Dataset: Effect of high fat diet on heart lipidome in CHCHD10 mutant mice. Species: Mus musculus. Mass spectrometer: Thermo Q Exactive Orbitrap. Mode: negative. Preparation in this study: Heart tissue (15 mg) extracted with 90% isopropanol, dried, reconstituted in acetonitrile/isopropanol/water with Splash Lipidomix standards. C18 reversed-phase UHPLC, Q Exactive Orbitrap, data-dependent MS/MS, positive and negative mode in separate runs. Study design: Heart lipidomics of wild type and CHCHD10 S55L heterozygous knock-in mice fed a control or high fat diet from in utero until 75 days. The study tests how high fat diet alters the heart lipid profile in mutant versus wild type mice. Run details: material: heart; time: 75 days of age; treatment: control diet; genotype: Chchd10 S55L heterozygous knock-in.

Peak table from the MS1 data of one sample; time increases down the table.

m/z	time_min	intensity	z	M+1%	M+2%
310.0300	1.96	1.1e5	-	-	-
297.0109	1.96	1.1e5	-	-	-
376.0085	1.96	1.1e5	-	-	-
414.9603	1.96	1.1e5	-	-	-
469.0474	1.96	9.7e4	-	-	-
345.0462	1.96	9.5e4	-	-	-
336.0261	1.96	9.2e4	-	-	-
471.0041	1.96	7.3e4	-	-	-
376.0201	1.96	6.9e4	-	-	-
314.0970	1.96	6.6e4	-	-	-
507.9074	1.98	5.4e5	-	-	-
304.0709	1.98	5.2e5	-	-	-
466.1237	1.98	5.2e5	-	-	-
612.9205	1.98	4.9e5	-	-	-
330.0696	1.98	4.8e5	-	-	-
344.9366	1.98	4.2e5	-	-	-
472.0548	1.98	4.2e5	1	27	-
523.8815	1.98	4.0e5	-	-	-
360.9108	1.98	4.0e5	-	-	-
418.0009	1.98	3.8e5	-	-	-
229.0233	1.98	3.6e5	-	-	-
299.0878	1.98	3.4e5	-	-	-
258.0751	1.98	3.4e5	-	-	-
279.0273	1.98	3.4e5	-	-	-
509.9042	1.98	3.3e5	-	-	-
325.1255	1.98	3.2e5	-	-	-
217.0298	1.98	3.2e5	-	-	-
580.9722	1.98	3.2e5	-	-	-
248.9604	1.98	3.1e5	-	-	-
438.9271	1.98	3.0e5	-	-	-
259.9402	1.98	2.9e5	-	-	-
503.9765	1.98	2.9e5	1	18	53
440.0287	1.98	2.8e5	-	-	-
488.0027	1.98	2.8e5	-	-	-
354.9657	1.98	2.8e5	-	-	-
428.8981	1.98	2.6e5	-	-	-
314.0877	1.98	2.6e5	-	-	-
434.9962	1.98	2.5e5	-	-	-
471.9870	1.98	2.5e5	-	-	-
525.8785	1.98	2.5e5	-	-	-
513.9618	1.98	2.3e5	-	-	-
345.0974	1.98	2.3e5	-	-	-
346.9338	1.98	2.3e5	-	-	-
451.9461	1.98	2.3e5	-	-	-
491.9333	1.98	2.2e5	-	-	-
435.9712	1.98	2.2e5	-	-	-
504.0867	1.98	2.2e5	-	-	-
399.0998	1.98	2.2e5	-	-	-
368.0261	1.98	2.2e5	-	-	-
222.0984	1.98	2.2e5	-	-	-
565.0452	1.98	2.1e5	-	-	-
509.9431	1.98	2.1e5	-	-	-
267.9632	1.98	2.1e5	-	-	-
362.9081	1.98	2.1e5	-	-	-
293.0782	1.98	2.0e5	-	-	-
497.9883	1.98	2.0e5	-	-	-
491.9799	1.98	2.0e5	-	-	-
455.1016	1.98	2.0e5	-	-	-
650.9739	1.98	2.0e5	-	-	-
256.0596	1.98	2.0e5	-	-	-
521.0341	1.98	2.0e5	-	-	-
403.0477	1.98	1.9e5	-	-	-
460.9559	1.98	1.9e5	-	-	-
670.8796	1.98	1.9e5	-	-	-
614.9170	1.98	1.9e5	-	-	-
337.0534	1.98	1.9e5	-	-	-
494.0372	1.98	1.9e5	-	-	-
455.0298	1.98	1.9e5	-	-	-
376.9943	1.98	1.8e5	-	-	-
603.0020	1.98	1.8e5	-	-	-
523.9915	1.98	1.8e5	-	-	-
505.1070	1.98	1.8e5	-	-	-
759.9158	1.98	1.7e5	-	-	-
583.8378	1.98	1.7e5	-	-	-
517.9365	1.98	1.7e5	-	-	-
581.9933	1.98	1.7e5	-	-	-
410.1274	1.98	1.6e5	-	-	-
370.9402	1.98	1.6e5	-	-	-
502.9843	1.98	1.6e5	-	-	-
361.0204	1.98	1.6e5	-	-	-
471.0716	1.98	1.6e5	-	-	-
520.0606	1.98	1.5e5	-	-	-
454.9017	1.98	1.5e5	-	-	-
243.9662	1.98	1.5e5	-	-	-
315.0716	1.98	1.5e5	-	-	-
583.0957	1.98	1.4e5	-	-	-
445.0545	1.98	1.4e5	-	-	-
618.9788	1.98	1.4e5	-	-	-
490.0001	1.98	1.4e5	-	-	-
515.9597	1.98	1.4e5	-	-	-
285.1128	1.98	1.4e5	-	-	-
666.9481	1.98	1.4e5	-	-	-
332.9567	1.98	1.4e5	-	-	-
424.9680	1.98	1.3e5	-	-	-
506.9140	1.98	1.3e5	-	-	-
509.0260	1.98	1.3e5	1	48	-
338.9915	1.98	1.3e5	-	-	-
386.1321	1.98	1.2e5	-	-	-
518.9575	1.98	1.2e5	-	-	-
348.9700	1.98	1.2e5	-	-	-
328.9629	1.98	1.2e5	-	-	-
560.9866	1.98	1.1e5	-	-	-
290.0109	1.98	1.1e5	-	-	-
406.9377	1.98	1.1e5	-	-	-
446.0845	1.98	1.1e5	-	-	-
408.9940	1.98	1.0e5	-	-	-
273.1462	1.98	9.6e4	-	-	-
462.0584	1.98	5.6e4	-	-	-
268.0706	2.00	5.4e5	-	-	-
336.0914	2.00	5.4e5	-	-	-
537.0077	2.00	4.8e5	-	-	-
535.1547	2.00	4.8e5	1	30	-
593.0150	2.00	4.7e5	-	-	-
419.0219	2.00	4.4e5	-	-	-
577.0409	2.00	4.4e5	-	-	-
298.0699	2.00	4.3e5	-	-	-
452.0829	2.00	4.1e5	-	-	-
420.1252	2.00	4.0e5	-	-	-
498.0319	2.00	3.5e5	-	-	-
252.0549	2.00	3.5e5	-	-	-
334.0747	2.00	3.3e5	-	-	-
348.1049	2.00	3.3e5	-	-	-
510.0109	2.00	3.1e5	-	-	-
493.9691	2.00	3.0e5	-	-	-
295.0008	2.00	2.9e5	-	-	-
456.0028	2.00	2.8e5	-	-	-
514.0056	2.00	2.7e5	-	-	-
573.1105	2.00	2.7e5	-	-	-
347.0701	2.00	2.5e5	-	-	-
413.1430	2.00	2.5e5	-	-	-
411.9927	2.00	2.5e5	-	-	-
347.1132	2.00	2.4e5	-	-	-
365.0505	2.00	2.4e5	-	-	-
452.1382	2.00	2.2e5	-	-	-
499.0517	2.00	2.1e5	-	-	-
576.9611	2.00	1.9e5	-	-	-
680.0745	2.00	1.9e5	-	-	-
398.1432	2.00	1.9e5	-	-	-
740.0122	2.00	1.9e5	-	-	-
391.1045	2.00	1.8e5	-	-	-
543.0623	2.00	1.8e5	-	-	-
353.0273	2.00	1.6e5	-	-	-
755.9853	2.00	1.6e5	-	-	-
266.0893	2.00	1.6e5	-	-	-
236.4778	2.00	1.6e5	-	-	-
482.0584	2.00	1.5e5	-	-	-
599.0703	2.00	1.5e5	-	-	-
435.1246	2.00	1.5e5	-	-	-
407.0991	2.00	1.5e5	-	-	-
581.0184	2.00	1.4e5	-	-	-
237.0914	2.00	1.4e5	-	-	-
684.0040	2.00	1.2e5	-	-	-
438.0669	2.00	1.2e5	-	-	-
557.1365	2.00	1.2e5	-	-	-
528.9431	2.00	1.1e5	-	-	-
315.0814	2.00	6.5e4	-	-	-
389.1318	2.02	3.7e5	-	-	-
302.0665	2.02	3.6e5	-	-	-
229.0120	2.02	3.5e5	-	-	-
306.0583	2.02	3.1e5	-	-	-
414.1270	2.02	2.0e5	-	-	-
451.0987	2.02	2.0e5	-	-	-
403.0062	2.02	2.0e5	-	-	-
283.0686	2.02	2.0e5	-	-	-
228.0643	2.02	1.8e5	-	-	-
323.0597	2.02	1.8e5	-	-	-
352.0821	2.02	1.7e5	-	-	-
354.0273	2.02	1.5e5	-	-	-
308.0990	2.02	1.5e5	-	-	-
431.0910	2.02	1.3e5	-	-	-
225.0618	2.02	1.2e5	-	-	-
422.9112	2.02	1.2e5	-	-	-
364.0923	2.02	1.1e5	-	-	-
304.0632	2.02	1.0e5	-	-	-
264.0282	2.02	8.7e4	-	-	-
230.0073	2.02	8.3e4	-	-	-
331.0551	2.02	7.2e4	-	-	-
490.0381	2.02	5.5e4	-	-	-
307.0732	2.02	4.9e4	-	-	-
523.1576	2.02	4.6e4	-	-	-
208.9855	2.03	4.7e5	-	-	-
312.0952	2.03	4.7e5	-	-	-
265.0193	2.03	4.4e5	-	-	-
316.0346	2.03	4.3e5	1	20	-
298.0239	2.03	4.2e5	-	-	-
267.0617	2.03	2.6e5	-	-	-
310.0781	2.03	1.3e5	-	-	-
355.0761	2.03	1.2e5	-	-	-
390.1158	2.03	1.1e5	-	-	-
292.0674	2.03	1.1e5	-	-	-
209.0667	2.03	1.1e5	-	-	-
298.0019	2.03	1.1e5	-	-	-
282.0282	2.03	4.4e4	-	-	-
219.0147	2.05	3.5e5	-	-	-
276.0409	2.05	2.2e5	-	-	-
210.9830	2.05	1.6e5	-	-	-
319.0784	2.05	1.3e5	-	-	-
320.0623	2.05	9.3e4	-	-	-
313.9969	2.05	8.1e4	-	-	-
533.1060	2.05	7.6e4	-	-	-
293.0130	2.05	7.6e4	-	-	-
248.0402	2.05	6.7e4	-	-	-
249.0618	2.05	5.9e4	-	-	-
585.8815	2.05	5.7e4	-	-	-
310.1150	2.05	5.5e4	-	-	-
263.0021	2.05	5.1e4	-	-	-
269.0880	2.07	3.8e5	1	7	-
356.1216	2.07	2.0e5	1	19	-
248.9248	2.07	7.3e4	-	-	-
331.1151	2.07	6.9e4	-	-	-
251.9952	2.09	4.1e5	1	6	-
395.0612	2.09	2.6e5	1	19	-
247.0633	2.09	2.3e5	-	-	-
236.0212	2.09	2.2e5	-	-	-
357.1059	2.09	2.1e5	-	-	-
379.0878	2.09	1.5e5	-	-	-
258.0500	2.09	1.4e5	-	-	-
273.0497	2.09	8.0e4	-	-	-
332.0968	2.09	6.8e4	-	-	-
560.0809	2.09	5.7e4	-	-	-
349.0445	2.09	5.4e4	-	-	-
254.0156	2.09	5.2e4	-	-	-
257.0760	2.09	4.9e4	-	-	-
250.9227	2.09	4.7e4	-	-	-
359.1253	2.11	1.9e5	1	20	-
276.0776	2.11	1.3e5	-	-	-
231.0320	2.11	1.3e5	-	-	-
611.1460	2.11	9.6e4	-	-	-
418.0930	2.11	8.6e4	-	-	-
341.0797	2.11	7.3e4	-	-	-
343.1180	2.11	7.3e4	-	-	-
342.0883	2.11	6.6e4	-	-	-
392.1205	2.11	5.8e4	-	-	-
216.0686	2.11	5.7e4	-	-	-
366.0504	2.11	5.5e4	-	-	-
365.0910	2.11	5.4e4	-	-	-
389.0985	2.11	5.0e4	-	-	-
289.0377	2.11	5.0e4	-	-	-
258.0601	2.11	4.8e4	-	-	-
430.1252	2.11	4.5e4	-	-	-
261.0789	2.11	4.4e4	-	-	-
201.0382	2.13	1.4e5	-	-	-
221.0126	2.13	5.8e4	-	-	-
431.1412	2.13	4.6e4	-	-	-
331.0845	2.15	1.2e5	-	-	-
313.0999	2.15	8.6e4	-	-	-
487.3067	2.15	5.4e4	-	-	-
277.1230	2.17	2.2e5	1	13	-
355.1106	2.17	1.2e5	-	-	-
279.0725	2.17	9.9e4	-	-	-
409.1657	2.17	5.3e4	-	-	-
261.1347	2.17	5.3e4	-	-	-
323.0988	2.19	4.6e5	1	12	-
269.0438	2.19	4.4e5	1	10	34
347.0594	2.19	3.5e5	1	11	-
233.0670	2.19	1.3e5	-	-	-
539.3083	2.21	4.3e4	-	-	-
298.9436	2.23	1.0e5	-	-	-
329.1909	2.23	5.3e4	1	20	-
313.1203	2.27	1.5e5	-	-	-
659.3967	2.29	7.0e4	1	40	-
280.0943	2.33	5.5e4	-	-	-
329.1151	2.37	1.6e5	1	18	-
369.2289	2.41	9.7e4	1	21	-
341.1154	2.41	9.0e4	1	17	-
464.1835	2.43	6.0e4	1	26	-
376.9695	2.47	4.6e4	-	-	-
242.1768	2.57	2.0e5	1	16	-
497.1687	2.57	1.6e5	1	29	9
447.1355	2.64	2.4e5	1	21	-
329.2342	2.68	8.9e4	1	22	-
449.1517	2.68	6.2e4	1	21	-
353.2342	2.70	5.4e4	1	27	-
476.1838	2.78	8.3e4	1	29	-
267.1146	2.96	5.1e4	1	22	-
432.1785	3.01	7.9e4	1	25	-
581.2421	3.15	2.0e5	1	33	7
499.2606	3.27	1.1e5	1	30	-
464.2773	3.27	1.0e5	1	28	4
488.2389	3.27	7.7e4	1	25	-
410.2223	3.29	3.5e5	1	21	29
785.4758	3.29	1.3e5	1	53	40
329.0477	3.43	3.5e5	1	11	7
375.0532	3.43	1.4e5	1	14	6
392.0436	3.43	9.1e4	1	17	-
365.0243	3.43	7.5e4	1	14	40
581.2421	3.53	3.8e5	1	38	8
431.1847	3.74	5.3e5	1	22	4
448.1752	3.76	2.4e5	1	22	4
421.1563	3.76	2.2e5	1	23	34
311.2235	3.76	4.6e4	1	23	-
365.1410	3.88	5.7e4	-	-	-
382.1313	3.90	8.6e4	1	18	-
350.1261	3.92	8.8e4	1	13	-
390.2408	4.13	8.9e4	1	24	-
643.2905	4.23	2.4e5	1	34	8
581.2421	4.25	1.2e5	1	39	9
590.2514	4.28	5.2e4	1	40	-
586.3159	4.38	1.2e5	1	36	-
739.2488	4.42	1.2e5	1	42	-
749.2475	4.42	1.1e5	1	37	-
755.2644	4.42	9.9e4	1	34	-
704.2687	4.42	9.8e4	1	37	-
703.2498	4.42	6.3e4	-	-	-
817.2354	4.42	6.1e4	1	27	-
687.2772	4.44	4.1e5	1	35	9
719.2144	4.44	1.0e5	1	25	35
787.2025	4.44	4.9e4	1	40	38
677.2482	4.44	4.8e4	1	36	-
544.2686	4.48	2.2e5	1	26	7
441.1270	4.48	5.7e4	1	27	-
447.1440	4.48	5.0e4	1	30	-
396.1464	4.50	2.8e5	1	19	5
379.1564	4.50	2.0e5	1	20	6
431.1285	4.50	5.5e4	-	-	-
309.1747	4.54	1.5e5	1	13	-
279.1639	4.56	1.3e5	1	13	3
481.2578	4.56	7.3e4	1	31	-
555.2736	4.58	2.3e5	1	31	6
520.2687	4.60	1.6e5	1	29	-
498.2635	4.60	7.1e4	1	31	-
481.2027	4.62	2.5e5	1	28	6
645.3059	4.62	6.9e4	1	32	-
512.3001	4.68	4.5e4	1	29	-
562.3160	4.72	1.1e5	-	-	-
531.2739	4.80	1.4e5	1	26	-
421.2274	4.80	7.1e4	1	23	-
353.2010	4.84	7.5e4	1	17	-
271.2282	4.93	6.4e4	1	18	-
575.2611	4.95	8.1e4	1	28	-
315.2542	4.95	5.5e4	1	27	-
474.2629	4.95	4.5e4	1	34	-
538.3155	4.99	4.0e5	1	32	7
512.2995	4.99	2.1e5	1	20	-
758.2611	4.99	1.2e5	1	35	66
689.2935	4.99	9.6e4	1	29	-
757.2539	4.99	5.4e4	-	-	-
629.3212	5.01	3.4e5	1	32	9
664.3031	5.01	2.7e5	1	32	8
602.3028	5.01	2.6e5	1	36	28
552.3096	5.01	2.2e5	1	38	4
748.3062	5.01	1.8e5	1	33	9
742.2900	5.01	1.5e5	1	38	-
696.2922	5.01	9.9e4	-	-	-
732.2902	5.01	9.7e4	1	35	-
810.2772	5.01	8.3e4	1	53	-
670.2902	5.01	7.6e4	1	40	-
1179.6633	5.01	7.2e4	1	72	-
826.2490	5.01	6.2e4	1	40	46
397.2266	5.01	6.0e4	-	-	-
764.2810	5.01	5.9e4	-	-	-
548.0648	5.01	4.9e4	-	-	-
765.2953	5.01	4.8e4	-	-	-
485.0692	5.03	1.4e5	1	23	-
697.3104	5.03	9.5e4	1	23	-
645.3051	5.05	1.7e5	1	32	4
546.2842	5.05	4.9e4	1	38	-
386.2374	5.06	1.1e5	1	28	-
410.1620	5.12	2.6e5	1	22	-
570.2841	5.12	2.1e5	-	-	-
461.1596	5.12	6.9e4	1	20	-
455.1425	5.12	6.1e4	1	27	-
445.1442	5.12	5.4e4	-	-	-
653.3020	5.14	5.6e5	1	39	8
393.1720	5.14	2.7e5	1	20	-
471.1147	5.14	4.5e4	-	-	-
303.2329	5.18	1.0e5	-	-	-
295.2277	5.20	2.0e5	1	26	-
724.3059	5.20	1.7e5	1	46	-
450.2627	5.20	1.3e5	-	-	-
802.2488	5.20	7.4e4	-	-	-
738.1965	5.20	6.1e4	-	-	-
728.2405	5.20	6.1e4	-	-	-
271.0463	5.20	4.8e4	-	-	-
492.3335	5.20	4.7e4	-	-	-
605.3212	5.22	4.8e5	1	31	-
528.3091	5.22	3.5e5	1	36	-
1049.5643	5.22	3.1e5	1	69	-
640.3016	5.22	2.9e5	1	26	-
578.3019	5.22	2.8e5	1	38	39
660.2535	5.22	2.4e5	1	34	-
622.2554	5.22	2.4e5	1	38	-
654.2365	5.22	1.9e5	1	41	-
608.2384	5.22	1.6e5	-	-	-
718.2890	5.22	1.6e5	1	29	-
868.5174	5.22	1.6e5	1	45	-
850.4702	5.22	1.5e5	1	66	-
734.2615	5.22	1.5e5	-	-	-
1071.5461	5.22	1.4e5	1	55	-
1091.6107	5.22	1.4e5	1	51	-
323.1897	5.22	1.3e5	-	-	-
1131.6636	5.22	1.2e5	1	66	-
672.2087	5.22	1.1e5	1	34	21
872.4510	5.22	1.0e5	1	23	-
722.2236	5.22	9.7e4	1	45	-
1135.5997	5.22	9.4e4	-	-	-
708.2891	5.22	9.1e4	-	-	-
327.2330	5.22	9.0e4	-	-	-
736.2619	5.22	9.0e4	1	31	-
673.3093	5.22	8.4e4	1	26	-
